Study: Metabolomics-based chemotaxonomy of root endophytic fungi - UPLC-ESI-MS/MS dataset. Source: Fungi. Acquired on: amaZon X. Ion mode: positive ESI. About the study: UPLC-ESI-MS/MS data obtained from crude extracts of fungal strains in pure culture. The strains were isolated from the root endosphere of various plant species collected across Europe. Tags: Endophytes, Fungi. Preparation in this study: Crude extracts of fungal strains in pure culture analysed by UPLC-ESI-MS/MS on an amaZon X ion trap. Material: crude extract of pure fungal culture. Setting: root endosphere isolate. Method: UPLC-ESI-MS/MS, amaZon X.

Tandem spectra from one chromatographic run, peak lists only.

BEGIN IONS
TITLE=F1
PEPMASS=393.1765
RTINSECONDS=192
376.1021 100
268.0371 71
375.2512 56
269.1246 54
149.0000 53
251.0775 47
348.0065 43
374.9619 42
249.1811 31
335.1241 30
267.1128 26
186.0782 25
374.1615 25
229.1567 24
END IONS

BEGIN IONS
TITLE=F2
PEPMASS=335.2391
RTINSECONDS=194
317.1139 100
312.9979 82
270.1514 80
315.0153 67
319.2493 64
316.0437 63
212.0093 60
304.6779 57
303.1770 50
322.0867 48
225.9905 42
163.2095 39
300.0839 36
292.7109 35
END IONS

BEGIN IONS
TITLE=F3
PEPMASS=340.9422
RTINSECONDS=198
322.1001 100
321.0380 92
324.1170 73
321.8848 46
323.0518 39
245.0531 39
166.9595 37
265.2682 37
190.9281 33
314.3041 29
209.1469 28
133.0873 28
177.9722 27
295.9286 27
END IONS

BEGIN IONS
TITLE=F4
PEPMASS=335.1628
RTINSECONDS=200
318.0430 100
316.1520 88
245.9332 68
263.9870 53
314.9730 49
224.0989 44
306.0726 40
275.7823 39
225.9391 35
313.8724 35
292.8412 34
281.1237 31
317.0452 30
289.0532 30
END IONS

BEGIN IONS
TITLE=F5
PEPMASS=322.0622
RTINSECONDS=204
286.1109 100
304.0909 42
268.0837 42
231.0423 27
230.0720 26
287.1086 22
303.0503 15
301.9659 12
250.0646 9
302.1417 9
305.1031 7
303.7878 7
274.2411 7
245.9728 6
END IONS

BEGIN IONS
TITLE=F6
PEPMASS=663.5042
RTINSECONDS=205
551.2224 100
607.2744 70
496.1485 20
608.3090 19
552.2430 19
495.1937 15
586.0150 11
618.1132 11
575.8969 11
646.0639 10
608.0375 9
659.2124 8
647.2964 8
643.7813 8
END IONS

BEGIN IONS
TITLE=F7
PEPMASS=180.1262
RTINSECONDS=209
152.0821 100
162.1467 12
161.2095 10
158.9279 7
159.8120 5
END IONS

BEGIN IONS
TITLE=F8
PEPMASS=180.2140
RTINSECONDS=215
152.0287 100
162.0801 86
112.0013 45
159.8970 25
133.0223 14
139.1407 4
END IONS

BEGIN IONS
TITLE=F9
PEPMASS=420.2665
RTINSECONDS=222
334.0526 100
376.0541 66
401.1893 64
336.0496 45
332.0848 36
347.0400 26
378.1029 20
375.0743 18
402.1482 17
335.0504 16
377.1398 16
333.1134 13
331.1193 13
303.0162 12
END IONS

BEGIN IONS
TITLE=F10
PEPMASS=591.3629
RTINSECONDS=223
430.0043 100
413.0984 78
532.1511 64
431.2991 61
430.8643 54
434.5271 52
334.0846 50
432.3223 44
412.0485 43
529.2008 40
432.9727 34
492.1175 33
573.7676 31
510.8670 30
END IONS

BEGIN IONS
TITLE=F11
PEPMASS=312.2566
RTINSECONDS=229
177.0193 100
188.0047 63
145.0525 63
178.0318 7
146.1000 6
189.0572 6
117.0893 5
175.0134 4
END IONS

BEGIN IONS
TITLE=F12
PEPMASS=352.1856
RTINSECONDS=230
334.0726 100
333.2681 71
335.0437 68
292.0051 42
343.0562 35
332.1038 32
292.9792 30
269.0193 29
288.0217 26
315.0569 25
269.8880 24
309.9577 24
307.1599 23
312.0440 22
END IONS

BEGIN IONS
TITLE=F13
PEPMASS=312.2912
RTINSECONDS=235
176.9889 100
188.0121 72
145.0342 65
293.0767 12
295.0347 12
267.0152 11
284.0934 7
146.0442 7
178.0545 7
175.0555 6
109.0745 5
288.8350 5
117.1282 4
105.0844 4
END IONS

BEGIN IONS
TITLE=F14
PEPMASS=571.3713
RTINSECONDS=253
297.0682 100
554.0594 49
552.0320 38
534.0460 33
510.0132 27
552.8676 26
410.1528 23
519.0481 20
534.9749 19
554.9601 19
525.9038 18
533.7227 15
510.9422 15
508.0204 15
END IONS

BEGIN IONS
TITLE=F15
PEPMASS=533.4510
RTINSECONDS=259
283.0518 100
515.1913 89
177.0352 71
489.2726 57
215.0843 50
513.9551 49
445.2452 48
383.1539 36
295.1006 31
515.9851 30
238.7913 30
427.1835 30
220.8182 29
259.1423 29
END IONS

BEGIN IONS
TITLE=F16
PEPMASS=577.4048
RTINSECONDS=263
533.1966 100
177.0294 81
283.1509 76
215.1070 63
489.1735 52
239.1140 42
383.1399 37
189.0504 30
327.1844 28
339.0952 26
295.1267 26
233.0295 23
221.0676 22
445.1814 21
END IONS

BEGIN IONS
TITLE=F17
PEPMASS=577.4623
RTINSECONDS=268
489.2085 100
295.1557 65
533.1881 56
559.0541 55
327.1018 54
560.0134 54
239.1163 43
557.9482 42
177.0810 42
427.1176 42
516.2627 41
221.0537 41
283.1583 41
559.2366 35
END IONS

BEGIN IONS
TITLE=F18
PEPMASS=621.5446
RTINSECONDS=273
471.1658 100
283.0855 99
533.1220 94
233.0965 89
577.0914 88
590.0535 71
558.8656 70
515.1515 64
489.2757 63
383.1718 63
189.0644 61
591.7424 60
215.0266 59
239.0758 56
END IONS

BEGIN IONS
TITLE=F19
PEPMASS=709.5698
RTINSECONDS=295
445.0748 100
536.9534 96
673.0762 84
535.9543 81
493.9976 78
470.0501 77
456.0319 75
690.1072 75
649.2177 69
645.8306 67
672.1011 64
693.1892 59
691.0649 58
467.1062 52
END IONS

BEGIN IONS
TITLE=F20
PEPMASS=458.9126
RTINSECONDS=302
367.0512 100
425.0674 71
382.9961 24
368.0769 22
398.0876 20
442.1118 20
441.1033 19
440.0501 17
397.0522 15
426.0687 14
439.1740 14
399.1355 8
428.0718 7
438.9000 7
END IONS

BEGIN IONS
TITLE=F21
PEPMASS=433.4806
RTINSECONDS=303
223.0883 100
251.1103 91
195.1002 55
415.1414 49
416.1151 28
397.1196 25
417.1484 21
414.0815 18
224.1148 16
252.1153 16
375.1111 14
403.1698 12
283.1293 10
396.0573 10
END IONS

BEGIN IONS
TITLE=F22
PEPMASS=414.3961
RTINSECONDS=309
250.9403 100
251.9201 17
371.0368 13
383.9857 4
END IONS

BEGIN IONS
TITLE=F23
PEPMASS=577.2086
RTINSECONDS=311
513.2177 100
514.1970 16
441.2050 15
560.2491 12
442.2240 11
558.3070 10
558.0175 7
515.1970 7
540.0455 6
559.0917 5
537.9727 5
559.3362 4
END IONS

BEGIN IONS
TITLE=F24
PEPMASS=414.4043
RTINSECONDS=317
396.2597 100
271.1302 99
398.1860 74
397.2044 64
343.2232 55
395.1338 43
394.1021 37
250.9431 35
412.3429 26
354.1966 25
293.0372 24
387.1068 23
372.0633 23
252.0766 22
END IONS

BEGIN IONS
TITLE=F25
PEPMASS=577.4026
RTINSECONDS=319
558.2986 100
414.2733 64
559.1001 30
559.3492 23
513.1964 23
557.9322 22
415.3333 16
560.0164 15
516.0601 13
533.1549 12
517.0421 11
560.3409 10
513.9347 9
541.1322 9
END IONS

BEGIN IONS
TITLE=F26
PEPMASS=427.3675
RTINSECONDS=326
329.0470 100
385.0970 61
409.1531 55
391.1389 32
411.1343 23
408.1129 23
329.9651 22
367.0497 22
381.1735 18
215.0713 17
368.0737 16
410.0634 16
410.2680 16
381.9583 14
END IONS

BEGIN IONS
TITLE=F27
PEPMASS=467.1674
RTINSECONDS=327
449.0919 100
423.0745 78
448.1073 50
450.0406 44
424.1338 27
421.0864 25
405.0530 24
406.0648 16
422.1083 14
407.0671 13
432.2028 11
451.2648 11
436.8675 11
313.0594 11
END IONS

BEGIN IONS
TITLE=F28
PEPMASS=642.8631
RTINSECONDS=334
411.2230 100
623.1196 79
625.2405 35
624.1449 31
412.2279 16
322.1321 13
203.1074 11
488.1057 9
626.2919 6
508.2766 5
393.2130 5
605.0686 5
489.1286 4
END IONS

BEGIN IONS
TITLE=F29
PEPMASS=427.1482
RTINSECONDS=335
410.2536 100
407.0910 43
329.0347 37
408.2108 35
385.0817 32
409.1926 32
367.1473 24
411.2455 15
368.0678 12
391.1787 10
390.1197 8
394.1960 8
357.0647 7
389.1680 7
END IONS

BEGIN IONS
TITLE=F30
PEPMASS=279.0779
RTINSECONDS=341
221.0353 100
219.0902 15
261.0728 14
153.0213 13
203.0529 9
222.0493 9
END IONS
